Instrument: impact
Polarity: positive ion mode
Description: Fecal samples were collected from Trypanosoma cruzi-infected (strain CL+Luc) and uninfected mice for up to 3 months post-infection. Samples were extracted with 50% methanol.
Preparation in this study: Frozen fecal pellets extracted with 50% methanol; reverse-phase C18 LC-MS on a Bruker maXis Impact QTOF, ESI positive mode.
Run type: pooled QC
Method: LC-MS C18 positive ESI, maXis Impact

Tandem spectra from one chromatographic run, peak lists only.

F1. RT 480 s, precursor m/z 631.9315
[375.200,100]
[117.099,100]
[175.138,67]
[433.245,66]
[605.410,55]
[161.086,50]
[233.180,50]
[491.286,48]
[157.111,48]
[176.141,48]
[549.325,44]
[103.047,42]
[115.079,41]
[607.369,41]
[605.915,39]
[317.161,35]
[81.038,34]
[628.429,33]
[353.233,30]
[598.895,30]
[389.260,29]
[313.207,28]
[607.061,28]
[87.054,25]
[108.093,25]

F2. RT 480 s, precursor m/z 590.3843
[590.385,100]
[554.374,44]
[554.873,27]
[555.383,16]
[131.078,13]
[533.029,4]
[588.554,4]
[447.292,4]
[389.254,4]
[588.424,4]
[403.231,3]

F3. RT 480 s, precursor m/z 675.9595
[672.449,100]
[117.099,74]
[672.956,68]
[175.139,54]
[103.045,52]
[637.373,37]
[131.077,33]
[233.180,32]
[579.339,31]
[87.050,27]
[649.441,27]

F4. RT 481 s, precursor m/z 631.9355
[117.097,100]
[628.429,86]
[313.198,74]
[375.201,73]
[103.044,70]
[549.331,69]
[491.286,68]
[433.248,65]
[605.413,53]
[353.237,51]
[371.247,50]
[161.089,49]
[628.918,46]
[607.360,45]
[447.297,45]
[157.109,43]
[317.157,42]
[550.327,41]
[629.430,41]
[175.138,40]
[415.242,40]
[255.159,39]
[389.253,39]
[179.103,36]
[87.052,36]
[606.402,35]
[233.178,35]

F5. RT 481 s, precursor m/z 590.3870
[590.383,100]
[554.880,33]
[554.374,24]
[131.077,10]
[411.366,8]
[555.374,6]
[587.430,4]
[157.109,4]
[93.077,4]

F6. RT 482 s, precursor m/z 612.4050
[612.399,100]
[583.398,5]
[175.136,4]
[583.895,4]
[87.051,4]
[117.097,4]
[99.088,4]
[279.233,3]
[95.093,3]
[389.247,3]
[331.178,3]
[261.221,2]

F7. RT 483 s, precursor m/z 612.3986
[612.397,100]
[175.140,5]
[583.394,4]
[279.241,3]
[117.097,3]
[389.254,2]
[447.255,2]
[277.217,2]
[563.352,2]
[609.368,2]
[314.210,1]
[583.898,1]

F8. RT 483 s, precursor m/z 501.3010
[501.300,100]
[499.346,72]
[498.365,4]
[499.286,4]

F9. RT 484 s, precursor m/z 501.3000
[499.343,100]
[501.300,48]
[498.366,4]
[481.336,2]
[499.251,2]

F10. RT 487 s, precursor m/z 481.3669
[481.366,100]
[479.317,87]
[165.097,18]
[321.282,16]
[135.123,11]

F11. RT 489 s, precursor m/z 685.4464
[685.444,100]
[117.097,4]
[175.139,4]
[477.270,3]
[389.256,2]
[651.394,2]
[447.294,2]
[115.081,2]
[535.312,2]
[419.225,2]
[157.114,2]
[99.088,2]
[593.354,1]
[108.094,1]
[255.162,1]
[233.180,1]
[103.046,1]
[186.129,1]
[361.192,1]
[478.263,1]
[487.328,1]
[303.146,1]
[683.438,1]
[683.478,1]
[656.448,1]
[429.284,1]
[131.078,1]
[448.299,1]

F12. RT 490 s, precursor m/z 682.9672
[117.098,100]
[679.455,74]
[477.267,61]
[535.304,49]
[233.178,45]
[205.114,44]
[389.250,42]
[419.231,40]
[103.045,39]
[157.109,38]
[361.189,37]
[175.139,36]
[651.398,35]
[115.081,33]
[331.213,32]
[656.450,32]
[593.363,30]
[621.412,27]
[87.050,25]
[108.093,25]
[680.463,25]
[99.087,24]
[313.197,24]
[186.131,22]
[681.463,22]
[563.380,21]
[255.161,21]
[291.222,20]

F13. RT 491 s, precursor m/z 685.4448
[685.445,100]
[117.097,4]
[651.398,4]
[593.352,3]
[175.139,3]
[389.253,2]
[477.270,2]
[361.184,2]
[535.316,2]
[186.129,2]
[331.213,2]
[313.202,2]
[103.045,2]
[233.177,2]
[157.127,1]
[656.950,1]
[371.241,1]
[205.111,1]
[115.083,1]
[478.272,1]
[505.343,1]
[157.109,1]
[99.088,1]
[656.435,1]
[201.118,1]
[447.294,1]
[630.064,1]
[419.231,1]

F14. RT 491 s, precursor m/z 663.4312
[663.433,100]
[117.098,5]
[175.139,3]
[233.179,2]
[634.938,2]
[491.288,2]
[99.088,2]
[549.325,2]
[186.128,2]
[447.297,2]
[103.046,2]
[634.441,2]
[375.202,1]
[115.081,1]
[433.244,1]
[607.371,1]
[317.158,1]
[429.292,1]
[161.087,1]
[505.339,1]
[313.201,1]
[608.366,1]
[492.293,1]
[660.414,1]
[255.168,1]
[434.246,1]
[661.460,1]
[389.257,1]

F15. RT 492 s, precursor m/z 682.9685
[679.459,100]
[117.097,65]
[175.137,55]
[361.190,49]
[389.255,48]
[233.181,47]
[157.128,43]
[477.275,41]
[679.960,35]
[186.131,32]
[651.391,28]
[133.093,28]
[99.087,27]
[103.046,26]
[680.450,26]
[331.215,22]
[313.204,21]
[419.232,21]
[656.450,21]
[157.111,20]
[291.219,18]
[594.349,18]
[205.110,18]
[263.154,18]
[593.350,18]
[447.287,17]
[678.951,16]

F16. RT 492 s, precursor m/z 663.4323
[663.431,100]
[117.096,6]
[634.433,4]
[175.139,3]
[491.288,3]
[375.201,2]
[103.045,2]
[433.242,2]
[607.358,2]
[389.256,2]
[233.177,2]
[549.329,2]
[186.131,1]
[447.292,1]
[255.164,1]
[634.925,1]
[608.376,1]
[505.337,1]
[313.202,1]
[376.206,1]
[635.433,1]
[661.449,1]
[429.283,1]
[550.331,1]
[563.359,1]
[219.127,1]
[157.130,1]
[291.223,1]

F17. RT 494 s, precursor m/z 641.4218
[641.418,100]
[117.098,6]
[175.138,6]
[505.305,4]
[581.389,4]
[612.406,4]
[117.060,3]
[582.061,3]
[612.910,3]
[581.718,3]
[389.213,3]
[313.201,3]
[621.381,2]
[613.418,2]
[87.050,2]
[447.267,2]

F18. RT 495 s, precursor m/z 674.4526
[670.928,100]
[117.096,91]
[671.428,90]
[671.928,65]
[175.138,50]
[641.926,48]
[641.420,32]
[579.388,31]
[521.331,28]

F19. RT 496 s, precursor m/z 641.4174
[641.420,100]
[117.098,6]
[175.139,6]
[612.411,4]
[389.220,3]
[612.912,3]
[389.253,2]
[505.300,2]
[447.294,2]
[447.258,2]
[117.057,2]
[613.421,2]
[87.052,2]
[157.129,2]
[581.725,2]
[582.247,2]
[157.110,2]
[621.378,1]
[233.180,1]
[331.173,1]
[313.206,1]
[563.344,1]
[582.049,1]
[638.314,1]
[390.253,1]
[639.363,1]
[331.218,1]
[622.392,1]

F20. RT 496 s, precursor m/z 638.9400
[581.244,100]
[637.303,41]
[525.182,37]
[393.089,31]
[117.097,26]
[582.246,25]
[337.029,24]
[447.257,18]
[117.061,15]
[635.405,15]
[612.415,13]
[175.138,13]
[526.183,12]
[637.380,11]
[469.123,11]
[612.918,11]
[563.342,10]
[613.419,10]
[147.127,9]
[157.126,9]
[389.214,8]
[186.128,8]
[621.381,8]
[505.300,7]
[389.249,7]
[581.386,7]
[583.255,7]
[331.179,7]

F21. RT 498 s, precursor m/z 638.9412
[581.245,100]
[393.089,41]
[637.308,30]
[525.181,28]
[582.248,27]
[337.027,26]
[612.420,10]
[147.124,8]
[117.098,7]
[526.181,7]
[612.919,6]
[635.438,6]
[447.259,6]
[295.114,6]
[583.250,6]
[505.296,6]
[389.214,5]
[117.062,5]
[635.929,5]
[621.378,5]
[175.104,5]
[87.052,5]
[394.092,4]
[175.139,4]
[563.337,4]
[448.261,4]
[582.200,4]
[503.288,4]

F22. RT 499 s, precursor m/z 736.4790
[736.479,100]
[175.139,9]
[117.098,7]
[695.419,4]
[405.212,3]
[579.336,3]
[103.047,3]
[87.051,3]
[233.179,3]
[521.302,2]
[133.093,2]
[331.212,2]
[447.305,2]
[637.380,2]
[707.474,2]
[99.087,2]
[215.152,2]
[696.417,2]
[463.249,2]
[406.214,1]
[108.093,1]
[347.170,1]
[389.255,1]
[118.102,1]
[176.141,1]
[371.245,1]
[505.342,1]
[708.479,1]

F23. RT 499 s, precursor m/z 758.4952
[758.493,100]
[175.140,6]
[117.095,6]
[739.448,4]
[447.296,3]
[681.400,3]
[99.089,3]
[233.179,3]
[186.132,2]
[157.108,2]
[565.323,2]
[505.336,2]
[108.091,2]
[331.218,2]
[115.079,2]
[623.367,2]
[103.045,2]
[389.248,2]
[682.408,1]
[449.240,1]
[391.197,1]
[157.127,1]
[390.258,1]
[87.050,1]
[206.143,1]
[207.129,1]
[371.241,1]
[713.961,1]

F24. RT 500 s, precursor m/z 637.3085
[634.430,100]
[581.243,71]
[634.927,61]
[637.309,30]
[393.089,27]
[525.184,26]
[582.250,25]
[635.429,25]
[337.025,17]
[117.097,11]
[526.186,11]
[612.412,9]
[635.730,7]
[469.116,7]
[389.255,6]
[394.091,6]
[131.078,5]
[233.180,5]
[147.120,4]
[634.863,4]
[157.128,4]
[576.732,4]
[621.398,4]
[612.914,3]

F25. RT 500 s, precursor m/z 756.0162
[752.499,100]
[175.137,70]
[117.098,67]
[752.007,47]
[157.130,46]
[753.004,43]
[753.510,41]
[158.081,40]
[233.179,37]
[157.106,33]
[507.289,32]
[753.449,30]
[99.087,29]
[681.394,28]
[739.450,28]
[391.196,28]
[331.213,27]
[730.003,26]
[115.082,25]
[711.967,24]
[623.362,23]
[566.340,23]
[740.444,23]
[389.243,22]
[133.093,21]
[333.158,20]
[293.170,20]
[505.329,19]

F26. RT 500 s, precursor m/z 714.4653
[714.467,100]
[117.097,6]
[175.138,3]
[233.180,3]
[389.255,3]
[419.226,3]
[651.393,3]
[709.432,3]
[447.293,2]
[313.207,2]
[535.313,2]
[103.045,2]
[593.347,2]
[186.129,2]
[477.270,2]
[331.214,2]
[99.087,2]
[710.435,1]
[157.126,1]
[303.147,1]
[157.112,1]
[685.464,1]
[361.182,1]
[603.409,1]
[147.070,1]
[505.342,1]
[685.964,1]
[87.051,1]

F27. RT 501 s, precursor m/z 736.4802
[736.479,100]
[117.098,5]
[175.139,4]
[637.374,3]
[233.180,3]
[695.423,3]
[389.249,2]
[103.046,2]
[521.293,2]
[463.255,2]
[313.197,2]
[405.209,2]
[157.108,1]
[707.984,1]
[157.128,1]
[115.080,1]
[99.088,1]
[186.129,1]
[87.053,1]
[505.334,1]
[339.290,1]
[159.145,1]
[447.300,1]
[707.485,1]
[579.336,1]
[81.040,1]
[59.061,1]
[191.098,1]

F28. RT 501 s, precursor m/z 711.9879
[117.098,100]
[175.138,78]
[447.297,41]
[419.229,37]
[389.253,35]
[651.391,35]
[709.441,35]
[157.109,33]
[593.355,30]
[535.313,29]
[361.185,25]
[331.213,23]
[147.071,23]
[205.110,22]
[215.152,22]
[313.203,22]
[477.263,21]
[233.179,21]
[708.466,20]
[115.082,20]
[157.127,19]
[710.434,17]
[708.979,16]
[685.467,16]
[118.099,16]
[87.051,15]
[176.143,15]
[652.397,13]

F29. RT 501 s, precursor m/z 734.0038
[117.098,100]
[730.492,60]
[175.137,56]
[103.046,50]
[99.087,48]
[186.131,43]
[730.996,42]
[108.093,38]
[637.382,38]
[233.178,37]
[215.150,35]
[389.252,35]
[579.336,34]
[157.129,32]
[313.200,30]
[521.304,29]
[165.087,28]
[447.295,28]
[157.111,27]
[347.174,26]
[707.476,26]
[463.253,25]
[695.413,25]
[115.081,23]
[331.214,23]
[87.050,21]
[405.208,20]
[730.011,19]

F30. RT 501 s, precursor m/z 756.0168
[752.508,100]
[753.004,55]
[752.005,37]
[117.097,32]
[175.137,29]
[739.442,13]
[99.089,13]
[389.258,12]
[623.362,11]
[331.213,11]
[233.179,10]
[391.202,10]
[711.962,10]
[681.418,10]
[753.559,9]
[176.141,9]
[753.509,9]
[754.014,8]
[157.123,8]
[313.205,8]
[186.129,8]
[449.241,7]
[565.319,7]
[713.958,7]

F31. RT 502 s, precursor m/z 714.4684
[714.467,100]
[117.098,8]
[593.348,4]
[477.269,4]
[651.391,4]
[233.180,4]
[175.138,4]
[389.254,3]
[313.201,3]
[535.311,3]
[447.295,3]
[709.438,2]
[103.046,2]
[419.227,2]
[255.156,2]
[652.394,2]
[505.330,2]
[685.471,2]
[99.087,1]
[186.128,1]
[115.081,1]
[331.210,1]
[361.187,1]
[81.039,1]
[563.382,1]
[685.973,1]
[205.115,1]
[147.070,1]

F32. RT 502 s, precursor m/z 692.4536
[692.454,100]
[117.096,5]
[103.045,3]
[491.284,3]
[607.373,2]
[157.110,2]
[157.128,2]
[433.239,2]
[175.138,2]
[375.201,2]
[389.253,2]
[99.086,2]
[665.410,2]
[549.331,2]
[331.214,2]
[505.329,2]
[233.183,2]
[447.287,2]
[87.052,2]
[161.087,1]
[317.157,1]
[663.457,1]
[689.432,1]
[429.287,1]
[666.405,1]
[291.220,1]
[186.129,1]
[550.326,1]

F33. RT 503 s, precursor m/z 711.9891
[117.098,100]
[175.139,63]
[708.484,47]
[709.123,43]
[709.458,42]
[389.249,36]
[419.227,26]
[361.183,25]
[535.312,25]
[87.052,25]
[685.962,23]
[477.269,23]
[147.070,22]
[447.301,22]
[157.127,21]
[651.399,21]
[710.440,21]
[131.077,20]
[708.959,20]
[593.346,19]
[233.180,19]
[186.128,19]
[205.112,18]
[172.096,17]
[81.038,17]
[157.110,17]
[108.092,17]
[303.142,17]

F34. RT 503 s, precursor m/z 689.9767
[117.096,100]
[233.179,67]
[175.136,53]
[389.254,45]
[665.404,41]
[103.045,40]
[686.457,35]
[99.087,35]
[157.127,34]
[549.321,31]
[663.446,27]
[447.295,23]
[87.052,22]
[491.286,22]
[505.338,22]
[433.249,21]
[255.160,20]
[630.438,20]
[375.194,19]
[157.112,19]
[186.130,17]
[607.375,17]
[115.084,17]
[118.102,16]
[234.180,15]
[630.077,15]
[390.256,15]
[331.208,14]

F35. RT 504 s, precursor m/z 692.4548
[692.453,100]
[117.097,8]
[175.139,6]
[491.283,4]
[433.243,3]
[186.132,3]
[233.179,3]
[505.333,3]
[447.293,2]
[665.412,2]
[389.255,2]
[549.330,2]
[313.204,2]
[375.209,2]
[161.086,2]
[81.039,2]
[663.445,2]
[689.452,1]
[99.087,1]
[108.093,1]
[157.131,1]
[690.493,1]
[390.257,1]
[137.115,1]
[563.373,1]
[492.293,1]
[448.310,1]
[607.364,1]

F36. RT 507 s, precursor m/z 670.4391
[670.440,100]
[117.096,4]
[641.436,4]
[175.137,3]
[641.939,3]
[389.222,3]
[447.260,3]
[563.350,2]
[157.106,2]
[331.210,2]
[621.391,2]
[99.087,2]
[505.306,2]
[115.080,2]
[117.061,2]
[389.260,2]
[667.497,2]
[157.126,2]
[233.180,2]
[331.181,2]
[371.244,1]
[668.496,1]
[291.219,1]
[313.206,1]
[564.341,1]
[622.379,1]
[615.404,1]
[255.169,1]

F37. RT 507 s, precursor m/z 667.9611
[665.098,100]
[664.766,89]
[117.098,82]
[175.138,65]
[563.346,48]
[389.256,44]
[157.108,38]
[665.439,36]
[447.293,34]
[641.447,34]
[117.061,33]
[447.256,30]
[505.298,29]
[331.213,26]
[641.942,26]
[99.089,25]
[186.131,25]
[665.764,24]
[233.177,23]
[389.218,22]
[505.339,21]
[621.394,21]
[255.162,20]
[448.301,20]
[313.199,16]
[664.453,16]
[664.393,15]
[664.961,15]

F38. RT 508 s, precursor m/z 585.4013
[175.138,100]
[117.098,99]
[583.393,82]
[447.293,66]
[133.092,57]
[389.252,57]
[583.899,52]
[331.206,50]
[505.337,47]
[495.280,41]
[81.038,40]
[582.395,39]
[233.182,36]
[506.345,30]
[582.372,30]
[520.317,29]
[87.050,28]

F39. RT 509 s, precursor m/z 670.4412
[670.439,100]
[117.099,5]
[641.434,3]
[505.300,3]
[175.140,3]
[641.941,3]
[389.251,3]
[621.393,3]
[447.297,3]
[117.063,2]
[115.082,2]
[389.214,2]
[233.179,2]
[447.261,2]
[563.368,2]
[157.110,2]
[331.215,2]
[642.433,2]
[186.129,2]
[157.128,2]
[186.112,2]
[505.339,2]
[313.202,1]
[667.490,1]
[331.191,1]
[610.415,1]
[371.239,1]
[564.341,1]

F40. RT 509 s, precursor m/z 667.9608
[664.766,100]
[665.100,94]
[665.434,62]
[117.095,49]
[175.139,49]
[233.180,42]
[665.777,39]
[186.129,39]
[621.381,34]
[447.262,32]
[389.258,29]
[505.297,29]
[313.201,28]
[641.942,28]
[117.060,28]
[641.436,27]
[664.450,27]
[389.218,24]
[157.128,23]
[115.082,23]
[664.951,20]
[610.739,20]
[563.344,19]
[99.088,18]
[505.337,17]
[331.178,16]
[666.441,16]
[447.299,14]

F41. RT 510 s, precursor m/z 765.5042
[765.499,100]
[117.098,6]
[175.139,5]
[157.127,4]
[186.129,3]
[389.255,3]
[405.210,3]
[233.177,3]
[103.045,3]
[695.421,3]
[447.295,3]
[637.375,2]
[331.213,2]
[463.248,2]
[157.110,2]
[115.081,2]
[99.087,2]
[108.092,2]
[505.335,2]
[753.458,2]
[737.502,2]
[521.295,2]
[313.201,2]
[736.509,2]
[579.331,1]
[177.123,1]
[563.377,1]
[390.262,1]

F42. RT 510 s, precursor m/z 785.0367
[781.524,100]
[117.098,81]
[175.140,79]
[782.023,50]
[157.127,49]
[233.180,46]
[781.021,37]
[186.130,31]
[447.297,29]
[389.253,29]
[681.397,28]
[99.087,28]
[115.083,27]
[89.068,27]
[565.318,26]
[333.152,26]
[331.209,24]
[103.046,23]
[505.337,23]
[449.242,23]
[235.122,22]
[739.447,22]
[87.051,20]
[782.516,20]
[158.082,19]
[623.354,19]
[131.076,18]
[133.092,18]

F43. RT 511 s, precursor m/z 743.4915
[743.487,100]
[117.097,8]
[175.140,7]
[186.129,4]
[651.392,3]
[477.266,3]
[447.297,3]
[157.110,3]
[505.337,3]
[389.258,3]
[157.127,3]
[313.197,3]
[709.450,2]
[419.226,2]
[99.089,2]
[593.358,2]
[331.210,2]
[233.179,2]
[535.313,2]
[108.092,2]
[255.162,2]
[205.110,2]
[215.142,2]
[371.241,2]
[361.185,1]
[652.404,1]
[177.119,1]
[103.048,1]

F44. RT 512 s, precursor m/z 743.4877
[743.487,100]
[117.098,6]
[175.138,5]
[99.088,4]
[186.128,4]
[505.334,4]
[477.268,4]
[447.299,3]
[535.312,3]
[389.255,3]
[709.433,3]
[157.107,2]
[651.393,2]
[419.226,2]
[593.353,2]
[233.177,2]
[215.150,2]
[331.214,2]
[621.414,2]
[536.309,2]
[741.486,1]
[361.188,1]
[313.201,1]
[157.126,1]
[103.047,1]
[291.225,1]
[563.378,1]
[197.119,1]

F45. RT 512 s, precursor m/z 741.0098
[117.099,100]
[175.138,84]
[186.129,65]
[157.129,64]
[737.483,51]
[535.315,47]
[233.178,46]
[651.391,41]
[419.231,41]
[103.045,40]
[313.204,33]
[709.435,31]
[115.082,29]
[447.297,29]
[99.086,29]
[331.213,28]
[389.248,27]
[87.052,26]
[593.343,25]
[477.277,23]
[505.343,22]
[215.152,21]
[714.477,19]
[81.038,19]
[710.444,19]
[711.445,19]
[361.192,17]
[563.384,16]

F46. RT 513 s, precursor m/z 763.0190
[759.513,100]
[760.018,62]
[117.097,62]
[175.138,53]
[99.089,39]
[233.180,34]
[505.336,34]
[447.296,33]
[579.337,32]
[186.132,30]
[331.212,28]
[637.374,28]
[157.127,25]
[389.255,25]
[463.259,23]
[695.423,21]
[313.202,21]
[760.517,21]
[347.173,19]
[759.012,19]
[371.251,17]
[103.041,17]
[753.457,17]
[521.300,15]
[118.102,15]
[81.039,14]
[137.114,14]
[215.153,14]

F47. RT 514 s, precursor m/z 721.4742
[721.475,100]
[117.097,7]
[175.139,6]
[389.253,4]
[433.243,4]
[375.200,3]
[505.335,3]
[103.045,3]
[331.211,2]
[233.179,2]
[161.087,2]
[665.404,2]
[549.335,2]
[447.295,2]
[87.051,2]
[313.199,2]
[692.966,2]
[491.279,2]
[157.130,2]
[157.109,2]
[99.089,2]
[607.371,2]
[563.380,2]
[371.239,1]
[692.466,1]
[186.129,1]
[550.324,1]
[133.092,1]

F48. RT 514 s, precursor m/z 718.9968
[175.138,100]
[117.097,71]
[157.129,44]
[665.408,40]
[103.046,40]
[233.182,37]
[389.253,37]
[447.297,35]
[715.469,34]
[433.243,32]
[505.343,31]
[157.108,29]
[331.212,27]
[313.203,25]
[491.284,25]
[87.050,24]
[375.205,24]
[186.131,24]
[549.327,24]
[115.081,24]
[715.975,23]
[607.371,22]
[99.088,19]
[255.163,18]
[215.161,17]
[692.478,16]
[666.417,15]
[291.220,15]

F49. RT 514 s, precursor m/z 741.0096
[175.137,100]
[117.097,75]
[737.504,62]
[186.131,46]
[233.180,29]
[477.271,27]
[447.299,27]
[313.202,26]
[709.435,26]
[389.255,25]
[157.129,24]
[737.997,24]
[147.072,24]
[737.002,22]
[738.493,22]
[99.086,22]
[361.186,20]
[103.046,19]
[205.115,18]
[157.107,17]
[593.347,17]
[331.214,16]
[133.094,16]
[535.311,16]
[419.234,15]
[115.082,14]
[172.097,14]
[291.222,14]

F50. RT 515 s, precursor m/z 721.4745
[721.475,100]
[117.097,7]
[175.138,5]
[389.254,5]
[433.242,4]
[157.111,2]
[331.212,2]
[157.128,2]
[447.298,2]
[491.282,2]
[103.047,2]
[692.977,2]
[607.370,2]
[375.200,2]
[665.403,2]
[233.179,2]
[186.131,2]
[115.082,2]
[549.328,2]
[718.450,2]
[161.089,2]
[313.203,1]
[505.333,1]
[371.244,1]
[255.159,1]
[434.250,1]
[692.473,1]
[608.370,1]

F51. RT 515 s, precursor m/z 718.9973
[117.097,100]
[175.141,66]
[233.180,50]
[715.479,45]
[389.252,41]
[447.294,39]
[491.284,39]
[375.202,37]
[563.375,35]
[607.374,35]
[157.128,33]
[331.213,31]
[186.128,28]
[115.081,27]
[692.480,26]
[665.411,25]
[215.152,24]
[291.219,22]
[157.113,21]
[179.103,21]
[505.332,20]
[433.239,19]
[716.469,18]
[103.049,16]
[133.091,16]
[317.158,16]
[549.324,15]
[371.243,14]
